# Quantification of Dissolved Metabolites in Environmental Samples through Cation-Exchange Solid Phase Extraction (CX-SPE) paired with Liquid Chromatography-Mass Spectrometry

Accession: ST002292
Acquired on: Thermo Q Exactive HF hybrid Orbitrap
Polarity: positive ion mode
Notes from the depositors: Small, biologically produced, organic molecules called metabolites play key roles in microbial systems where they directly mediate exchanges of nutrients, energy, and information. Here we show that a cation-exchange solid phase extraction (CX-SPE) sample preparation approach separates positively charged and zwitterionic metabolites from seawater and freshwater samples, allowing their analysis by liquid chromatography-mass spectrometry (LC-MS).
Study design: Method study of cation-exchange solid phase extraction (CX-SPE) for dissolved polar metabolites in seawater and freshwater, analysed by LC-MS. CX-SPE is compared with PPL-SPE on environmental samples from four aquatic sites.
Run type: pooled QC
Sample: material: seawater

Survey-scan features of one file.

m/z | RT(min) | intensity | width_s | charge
174.112 | 3.74 | 2.6e4 | 70 | -
126.055 | 3.74 | 2.0e4 | 15 | -
410.183 | 3.74 | 2.0e4 | 7 | -
177.113 | 3.74 | 1.9e4 | 48 | -
121.029 | 3.76 | 3.1e4 | 96 | -
212.901 | 3.76 | 2.4e4 | 55 | -
159.030 | 3.76 | 2.3e4 | 8 | -
218.211 | 3.76 | 2.1e4 | 8 | -
421.048 | 3.76 | 1.7e4 | 9 | -
240.123 | 3.76 | 1.5e4 | 8 | -
335.159 | 3.76 | 1.4e4 | 5 | -
85.040 | 3.77 | 2.0e4 | 15 | -
152.071 | 3.77 | 1.9e4 | 19 | -
227.195 | 3.77 | 1.7e4 | 11 | -
140.959 | 3.77 | 1.5e4 | 10 | -
173.071 | 3.79 | 1.7e4 | 24 | -
167.082 | 3.79 | 1.6e4 | 8 | -
144.927 | 3.81 | 2.4e4 | 55 | -
366.051 | 3.81 | 2.1e4 | 16 | -
369.101 | 3.81 | 2.1e4 | 28 | -
204.124 | 3.81 | 2.1e4 | 8 | -
536.165 | 3.81 | 2.0e4 | 8 | -
228.215 | 3.81 | 1.6e4 | 6 | -
102.055 | 3.84 | 2.9e4 | 42 | -
154.051 | 3.84 | 1.9e4 | 14 | -
111.044 | 3.84 | 1.4e4 | 19 | -
258.279 | 3.85 | 2.3e4 | 20 | -
61.048 | 3.85 | 2.0e4 | 31 | -
173.092 | 3.85 | 2.0e4 | 8 | -
192.138 | 3.85 | 1.7e4 | 17 | -
82.066 | 3.87 | 2.1e4 | 32 | -
352.321 | 3.87 | 2.1e4 | 8 | -
182.191 | 3.87 | 1.3e4 | 7 | -
165.139 | 3.88 | 1.8e4 | 12 | -
132.102 | 3.90 | 9.5e4 | 5 | -
258.170 | 3.90 | 4.3e4 | 4 | -
244.264 | 3.90 | 4.0e4 | 19 | -
93.070 | 3.90 | 3.8e4 | 7 | -
167.119 | 3.90 | 2.7e4 | 8 | -
424.104 | 3.90 | 2.5e4 | 18 | -
86.097 | 3.90 | 2.3e4 | 21 | -
98.060 | 3.92 | 9.7e4 | 21 | -
315.301 | 3.92 | 4.3e4 | 26 | -
145.097 | 3.92 | 3.8e4 | 23 | -
149.060 | 3.92 | 2.7e4 | 68 | -
256.264 | 3.92 | 2.5e4 | 98 | -
95.050 | 3.92 | 2.4e4 | 114 | -
249.123 | 3.92 | 2.1e4 | 29 | -
493.327 | 3.92 | 2.0e4 | 14 | -
370.186 | 3.92 | 1.8e4 | 13 | -
190.098 | 3.92 | 1.7e4 | 19 | -
245.079 | 3.93 | 2.6e4 | 93 | -
258.080 | 3.93 | 2.0e4 | 5 | -
140.118 | 3.93 | 1.4e4 | 8 | -
91.042 | 3.95 | 3.1e4 | 86 | -
163.123 | 3.95 | 1.8e4 | 19 | -
439.211 | 3.95 | 1.8e4 | 14 | -
172.097 | 3.96 | 2.2e4 | 37 | -
154.097 | 3.96 | 2.0e4 | 58 | -
214.126 | 3.96 | 2.0e4 | 21 | -
141.113 | 3.96 | 1.6e4 | 10 | -
230.248 | 3.98 | 9.8e4 | 25 | -
227.117 | 3.98 | 2.8e4 | 12 | -
216.124 | 3.98 | 2.0e4 | 50 | -
247.166 | 3.98 | 1.9e4 | 7 | -
124.112 | 3.98 | 1.6e4 | 6 | -
126.077 | 3.99 | 2.8e4 | 8 | -
240.232 | 3.99 | 2.3e4 | 14 | -
127.062 | 3.99 | 2.1e4 | 26 | -
298.176 | 3.99 | 1.9e4 | 7 | -
198.112 | 3.99 | 1.7e4 | 8 | -
170.097 | 3.99 | 1.6e4 | 11 | -
524.216 | 3.99 | 1.3e4 | 8 | -
242.284 | 4.01 | 1.6e4 | 18 | -
163.050 | 4.03 | 3.3e4 | 14 | -
708.511 | 4.03 | 1.9e4 | 7 | -
140.986 | 4.03 | 1.7e4 | 14 | -
212.164 | 4.03 | 1.6e4 | 10 | -
161.096 | 4.04 | 2.8e4 | 164 | -
410.183 | 4.04 | 2.3e4 | 49 | -
126.077 | 4.04 | 2.2e4 | 8 | -
315.158 | 4.04 | 2.1e4 | 7 | -
115.123 | 4.04 | 1.7e4 | 22 | -
370.233 | 4.04 | 1.7e4 | 9 | -
340.348 | 4.04 | 1.6e4 | 13 | -
152.071 | 4.04 | 1.6e4 | 7 | -
420.120 | 4.06 | 9.1e4 | 40 | -
302.138 | 4.06 | 2.5e4 | 30 | -
436.342 | 4.06 | 2.3e4 | 25 | -
318.300 | 4.06 | 2.2e4 | 61 | -
421.048 | 4.06 | 1.6e4 | 8 | -
251.055 | 4.07 | 2.7e4 | 121 | -
212.901 | 4.07 | 2.2e4 | 11 | -
340.123 | 4.07 | 2.1e4 | 6 | -
358.234 | 4.07 | 2.0e4 | 21 | -
288.144 | 4.07 | 1.9e4 | 8 | -
212.258 | 4.07 | 1.7e4 | 8 | -
255.207 | 4.07 | 1.6e4 | 7 | -
140.143 | 4.07 | 1.6e4 | 8 | -
251.223 | 4.07 | 1.5e4 | 10 | -
445.383 | 4.09 | 4.5e4 | 207 | -
246.134 | 4.09 | 2.3e4 | 34 | -
479.146 | 4.09 | 2.1e4 | 13 | -
382.201 | 4.10 | 2.3e4 | 33 | -
216.066 | 4.10 | 2.2e4 | 21 | -
109.102 | 4.10 | 2.2e4 | 234 | -
164.093 | 4.10 | 1.9e4 | 6 | -
289.176 | 4.10 | 1.8e4 | 25 | -
354.336 | 4.10 | 1.8e4 | 23 | -
153.066 | 4.12 | 1.9e4 | 14 | -
466.991 | 4.12 | 1.5e4 | 9 | -
182.118 | 4.14 | 2.6e4 | 67 | -
245.095 | 4.14 | 2.5e4 | 56 | -
89.035 | 4.14 | 1.9e4 | 12 | -
283.165 | 4.14 | 1.9e4 | 24 | -
182.190 | 4.14 | 1.8e4 | 7 | -
536.165 | 4.14 | 1.7e4 | 15 | -
234.185 | 4.15 | 2.4e4 | 64 | -
137.046 | 4.15 | 2.1e4 | 34 | -
82.049 | 4.15 | 2.0e4 | 13 | -
105.034 | 4.15 | 1.9e4 | 34 | -
352.321 | 4.15 | 1.8e4 | 26 | -
422.203 | 4.15 | 1.7e4 | 14 | -
204.125 | 4.15 | 1.6e4 | 11 | -
155.087 | 4.17 | 2.1e4 | 26 | -
298.176 | 4.17 | 1.6e4 | 13 | -
331.186 | 4.17 | 1.6e4 | 6 | -
164.107 | 4.18 | 2.2e4 | 57 | -
180.113 | 4.18 | 1.9e4 | 86 | -
213.094 | 4.20 | 9.6e4 | 8 | -
155.082 | 4.20 | 2.3e4 | 60 | -
506.206 | 4.20 | 2.1e4 | 17 | -
224.128 | 4.20 | 1.7e4 | 11 | -
101.108 | 4.20 | 1.7e4 | 9 | -
464.993 | 4.20 | 1.5e4 | 13 | -
94.053 | 4.20 | 1.4e4 | 12 | -
406.203 | 4.21 | 2.4e4 | 49 | -
299.160 | 4.21 | 2.1e4 | 14 | -
355.102 | 4.21 | 1.9e4 | 14 | -
82.066 | 4.21 | 1.9e4 | 8 | -
370.233 | 4.21 | 1.8e4 | 8 | -
240.123 | 4.21 | 1.4e4 | 6 | -
126.077 | 4.23 | 4.3e4 | 12 | -
134.097 | 4.23 | 2.5e4 | 27 | -
194.129 | 4.23 | 2.2e4 | 5 | -
140.071 | 4.23 | 1.7e4 | 14 | -
294.206 | 4.23 | 1.4e4 | 13 | -
319.055 | 4.23 | 1.4e4 | 8 | -
96.056 | 4.24 | 7.5e4 | 21 | -
89.060 | 4.24 | 2.5e4 | 66 | -
217.089 | 4.24 | 2.0e4 | 24 | -
89.080 | 4.24 | 1.7e4 | 13 | -
88.022 | 4.24 | 1.6e4 | 11 | -
708.511 | 4.24 | 1.5e4 | 7 | -
219.047 | 4.24 | 1.5e4 | 14 | -
250.941 | 4.24 | 1.3e4 | 9 | -
405.199 | 4.26 | 8.7e4 | 108 | -
120.056 | 4.26 | 4.2e4 | 13 | -
383.133 | 4.26 | 2.0e4 | 7 | -
335.978 | 4.26 | 1.9e4 | 23 | -
281.150 | 4.26 | 1.9e4 | 22 | -
140.959 | 4.26 | 1.3e4 | 4 | -
117.102 | 4.28 | 2.5e4 | 46 | -
717.127 | 4.28 | 2.5e4 | 39 | -
396.109 | 4.28 | 2.0e4 | 8 | -
288.144 | 4.28 | 2.0e4 | 15 | -
162.055 | 4.28 | 1.8e4 | 8 | -
193.159 | 4.28 | 1.7e4 | 20 | -
230.118 | 4.28 | 1.7e4 | 9 | -
550.709 | 4.28 | 1.6e4 | 10 | -
82.945 | 4.29 | 2.0e4 | 9 | -
165.139 | 4.29 | 1.9e4 | 7 | -
202.216 | 4.29 | 1.7e4 | 20 | -
146.081 | 4.31 | 4.2e4 | 21 | -
430.019 | 4.31 | 2.0e4 | 34 | -
141.102 | 4.31 | 2.0e4 | 23 | -
233.915 | 4.31 | 1.9e4 | 14 | -
127.062 | 4.31 | 1.8e4 | 26 | -
155.087 | 4.31 | 1.7e4 | 8 | -
140.986 | 4.31 | 1.6e4 | 13 | -
434.039 | 4.31 | 1.6e4 | 6 | -
186.222 | 4.32 | 4.5e4 | 138 | -
137.082 | 4.32 | 4.4e4 | 4 | -
142.098 | 4.32 | 3.5e4 | 34 | -
695.145 | 4.32 | 2.3e4 | 18 | -
218.211 | 4.32 | 2.1e4 | 33 | -
164.093 | 4.32 | 2.1e4 | 8 | -
177.113 | 4.32 | 2.1e4 | 16 | -
181.109 | 4.32 | 1.9e4 | 15 | -
202.108 | 4.32 | 1.8e4 | 22 | -
114.055 | 4.32 | 1.7e4 | 14 | -
316.321 | 4.32 | 1.6e4 | 8 | -
150.091 | 4.32 | 1.6e4 | 15 | -
96.058 | 4.32 | 1.5e4 | 11 | -
144.081 | 4.34 | 3.2e4 | 33 | -
505.120 | 4.34 | 2.7e4 | 56 | -
445.667 | 4.34 | 1.9e4 | 9 | -
164.107 | 4.34 | 1.8e4 | 26 | -
78.956 | 4.34 | 1.8e4 | 11 | -
159.030 | 4.34 | 1.5e4 | 19 | -
335.158 | 4.34 | 1.5e4 | 6 | -
175.098 | 4.35 | 2.6e4 | 54 | -
369.102 | 4.35 | 2.0e4 | 8 | -
227.190 | 4.35 | 1.8e4 | 33 | -
439.211 | 4.35 | 1.6e4 | 4 | -
135.044 | 4.35 | 1.6e4 | 13 | -
370.233 | 4.35 | 1.6e4 | 4 | -
613.245 | 4.35 | 1.5e4 | 10 | -
106.065 | 4.37 | 2.4e4 | 19 | -
100.087 | 4.39 | 1.9e4 | 36 | -
61.048 | 4.39 | 1.8e4 | 33 | -
261.160 | 4.39 | 1.7e4 | 12 | -
304.176 | 4.39 | 1.6e4 | 8 | -
140.143 | 4.40 | 1.9e4 | 34 | -
220.169 | 4.42 | 2.7e4 | 39 | -
170.027 | 4.43 | 2.1e4 | 43 | -
164.093 | 4.43 | 1.8e4 | 20 | -
138.055 | 4.43 | 1.6e4 | 11 | -
82.053 | 4.45 | 1.9e4 | 8 | -
536.165 | 4.45 | 1.8e4 | 16 | -
257.165 | 4.45 | 1.5e4 | 11 | -
381.109 | 4.46 | 3.3e4 | 89 | -
156.138 | 4.46 | 3.0e4 | 36 | -
411.260 | 4.46 | 2.7e4 | 27 | -
140.071 | 4.46 | 2.3e4 | 6 | -
86.097 | 4.46 | 2.2e4 | 21 | -
506.205 | 4.46 | 2.2e4 | 12 | -
258.243 | 4.46 | 2.1e4 | 22 | -
283.165 | 4.46 | 2.1e4 | 47 | -
108.081 | 4.46 | 1.8e4 | 28 | -
115.123 | 4.46 | 1.7e4 | 26 | -
310.310 | 4.48 | 1.5e4 | 5 | -
216.066 | 4.50 | 2.5e4 | 22 | -
268.155 | 4.50 | 2.3e4 | 10 | -
388.196 | 4.50 | 2.3e4 | 28 | -
439.211 | 4.50 | 1.7e4 | 7 | -
85.040 | 4.51 | 2.2e4 | 35 | -
152.071 | 4.51 | 2.0e4 | 37 | -
136.051 | 4.51 | 1.7e4 | 9 | -
213.094 | 4.53 | 9.6e4 | 8 | -
126.077 | 4.53 | 3.5e4 | 12 | -
214.126 | 4.53 | 2.3e4 | 20 | -
135.067 | 4.53 | 2.2e4 | 56 | -
94.046 | 4.53 | 1.9e4 | 21 | -
61.061 | 4.53 | 1.7e4 | 15 | -
170.129 | 4.53 | 1.5e4 | 12 | -
416.215 | 4.54 | 2.6e4 | 147 | -
136.076 | 4.54 | 2.5e4 | 76 | -
247.166 | 4.54 | 2.4e4 | 107 | -
177.113 | 4.54 | 2.1e4 | 13 | -
140.986 | 4.54 | 1.9e4 | 15 | -
193.159 | 4.54 | 1.8e4 | 8 | -
182.190 | 4.54 | 1.8e4 | 10 | -
251.223 | 4.54 | 1.8e4 | 10 | -
190.097 | 4.54 | 1.7e4 | 10 | -
164.136 | 4.54 | 1.4e4 | 21 | -
198.112 | 4.56 | 2.0e4 | 30 | -
299.160 | 4.59 | 2.0e4 | 16 | -
194.129 | 4.62 | 2.2e4 | 31 | -
164.118 | 4.62 | 1.6e4 | 10 | -
354.336 | 4.64 | 2.4e4 | 52 | -
382.201 | 4.64 | 2.0e4 | 16 | -
289.176 | 4.64 | 1.8e4 | 8 | -
422.203 | 4.64 | 1.6e4 | 13 | -
105.070 | 4.64 | 1.5e4 | 13 | -
153.091 | 4.64 | 1.4e4 | 10 | -
166.080 | 4.65 | 9.5e4 | 29 | -
429.279 | 4.65 | 4.8e4 | 35 | -
475.297 | 4.65 | 3.6e4 | 58 | -
135.097 | 4.65 | 3.5e4 | 24 | -
680.480 | 4.65 | 3.2e4 | 99 | -
149.060 | 4.65 | 2.1e4 | 71 | -
145.097 | 4.65 | 2.1e4 | 14 | -
89.060 | 4.65 | 2.1e4 | 36 | -
82.066 | 4.65 | 2.0e4 | 6 | -
410.374 | 4.65 | 1.6e4 | 22 | -
288.144 | 4.65 | 1.6e4 | 12 | -
452.322 | 4.65 | 1.5e4 | 10 | -
112.062 | 4.67 | 9.1e4 | 19 | -
284.197 | 4.67 | 5.3e4 | 40 | -
352.321 | 4.67 | 2.4e4 | 19 | -
268.155 | 4.67 | 2.1e4 | 14 | -
384.978 | 4.67 | 1.7e4 | 12 | -
82.049 | 4.67 | 1.6e4 | 10 | -
229.072 | 4.68 | 1.5e4 | 8 | -
86.097 | 4.70 | 1.6e4 | 5 | -
131.162 | 4.71 | 3.6e4 | 50 | -
540.535 | 4.71 | 3.1e4 | 260 | -
663.453 | 4.71 | 2.8e4 | 157 | -
358.234 | 4.71 | 2.5e4 | 63 | -
679.999 | 4.71 | 2.3e4 | 18 | -
392.192 | 4.71 | 2.1e4 | 6 | -
217.089 | 4.71 | 2.0e4 | 11 | -
216.124 | 4.71 | 2.0e4 | 20 | -
165.139 | 4.71 | 1.8e4 | 12 | -
120.102 | 4.73 | 4.9e4 | 9 | -
331.202 | 4.73 | 2.8e4 | 42 | -
302.138 | 4.73 | 2.3e4 | 99 | -
181.112 | 4.73 | 1.7e4 | 14 | -
117.066 | 4.74 | 7.8e4 | 17 | -
195.088 | 4.74 | 3.1e4 | 65 | -
315.158 | 4.74 | 2.8e4 | 33 | -
298.176 | 4.74 | 2.2e4 | 32 | -
249.123 | 4.74 | 2.0e4 | 38 | -
294.206 | 4.74 | 2.0e4 | 10 | -
179.064 | 4.74 | 1.9e4 | 37 | -
384.156 | 4.74 | 1.7e4 | 18 | -
181.102 | 4.74 | 1.4e4 | 6 | -
680.995 | 4.76 | 8.3e4 | 24 | -
163.050 | 4.76 | 5.5e4 | 45 | -
137.046 | 4.76 | 3.9e4 | 21 | -
148.993 | 4.76 | 3.7e4 | 32 | -
126.077 | 4.76 | 3.4e4 | 14 | -
366.211 | 4.76 | 3.3e4 | 56 | -
178.986 | 4.76 | 2.1e4 | 24 | -
183.101 | 4.76 | 1.6e4 | 11 | -
439.211 | 4.76 | 1.6e4 | 14 | -
620.943 | 4.77 | 3.5e4 | 25 | -
89.035 | 4.77 | 2.2e4 | 7 | -
141.102 | 4.77 | 1.7e4 | 16 | -
484.177 | 4.79 | 3.8e4 | 19 | -
256.264 | 4.79 | 2.9e4 | 83 | -
314.179 | 4.79 | 2.8e4 | 135 | -
240.232 | 4.79 | 2.0e4 | 27 | -
321.050 | 4.79 | 1.6e4 | 18 | -
106.053 | 4.81 | 9.0e4 | 458 | -
192.945 | 4.81 | 6.3e4 | 32 | -
213.160 | 4.81 | 2.9e4 | 322 | -
234.159 | 4.81 | 2.8e4 | 62 | -
700.097 | 4.81 | 2.7e4 | 27 | -
371.229 | 4.81 | 2.6e4 | 58 | -
357.967 | 4.81 | 2.0e4 | 8 | -
227.183 | 4.82 | 3.8e4 | 22 | -
339.264 | 4.82 | 2.7e4 | 198 | -
255.207 | 4.82 | 2.2e4 | 44 | -
212.164 | 4.82 | 1.9e4 | 18 | -
273.147 | 4.82 | 1.7e4 | 9 | -
193.133 | 4.84 | 8.5e4 | 271 | -
615.120 | 4.84 | 6.7e4 | 31 | -
252.137 | 4.84 | 2.6e4 | 31 | -
310.310 | 4.84 | 2.6e4 | 33 | -
576.137 | 4.84 | 2.2e4 | 13 | -
272.092 | 4.84 | 2.2e4 | 22 | -
406.223 | 4.84 | 2.1e4 | 8 | -
108.081 | 4.84 | 1.9e4 | 8 | -
289.139 | 4.84 | 1.7e4 | 6 | -
223.977 | 4.85 | 1.0e5 | 141 | -
336.326 | 4.85 | 6.0e4 | 81 | -
479.192 | 4.85 | 5.6e4 | 29 | -
401.248 | 4.85 | 5.1e4 | 68 | -
297.160 | 4.85 | 3.9e4 | 128 | -
353.207 | 4.85 | 3.9e4 | 152 | -
137.107 | 4.85 | 2.9e4 | 311 | -
340.348 | 4.85 | 2.5e4 | 31 | -
217.107 | 4.85 | 2.5e4 | 125 | -
131.082 | 4.85 | 1.8e4 | 24 | -
421.048 | 4.85 | 1.8e4 | 16 | -
286.201 | 4.85 | 1.6e4 | 18 | -
396.395 | 4.87 | 8.0e4 | 31 | 1
590.064 | 4.87 | 5.6e4 | 77 | -
244.133 | 4.87 | 3.4e4 | 154 | -
262.144 | 4.87 | 3.1e4 | 54 | -
212.901 | 4.87 | 2.7e4 | 80 | -
370.186 | 4.87 | 2.1e4 | 14 | -
117.102 | 4.87 | 2.0e4 | 19 | -
241.003 | 4.87 | 2.0e4 | 43 | -
581.122 | 4.87 | 2.0e4 | 10 | -
297.192 | 4.87 | 1.9e4 | 28 | -
228.215 | 4.87 | 1.8e4 | 9 | -
153.066 | 4.87 | 1.8e4 | 9 | -
261.160 | 4.87 | 1.5e4 | 18 | -
209.013 | 4.87 | 1.4e4 | 6 | -
339.621 | 4.88 | 6.6e4 | 94 | -
354.051 | 4.88 | 4.1e4 | 28 | -
123.941 | 4.88 | 4.1e4 | 30 | -
407.050 | 4.88 | 3.5e4 | 205 | -
352.321 | 4.88 | 3.1e4 | 25 | -
211.293 | 4.88 | 2.9e4 | 82 | -
233.915 | 4.88 | 2.2e4 | 19 | -
164.093 | 4.88 | 2.0e4 | 9 | -
100.051 | 4.88 | 1.9e4 | 9 | -
164.107 | 4.88 | 1.8e4 | 6 | -
269.101 | 4.88 | 1.4e4 | 8 | -
251.991 | 4.90 | 9.1e4 | 121 | -
272.144 | 4.90 | 4.6e4 | 38 | -
127.062 | 4.90 | 2.5e4 | 27 | -
134.118 | 4.90 | 2.3e4 | 23 | -
156.102 | 4.90 | 2.3e4 | 109 | -
289.176 | 4.90 | 1.7e4 | 6 | -
420.006 | 4.91 | 3.1e4 | 29 | -
372.077 | 4.91 | 2.7e4 | 15 | -
140.071 | 4.91 | 2.7e4 | 45 | -
210.185 | 4.91 | 2.4e4 | 128 | -
371.327 | 4.91 | 2.2e4 | 45 | -
335.029 | 4.93 | 3.8e4 | 36 | -
312.041 | 4.93 | 3.7e4 | 43 | -
382.110 | 4.93 | 3.1e4 | 26 | -
320.058 | 4.93 | 2.9e4 | 37 | -
362.900 | 4.93 | 2.4e4 | 10 | -
299.160 | 4.93 | 2.1e4 | 11 | -
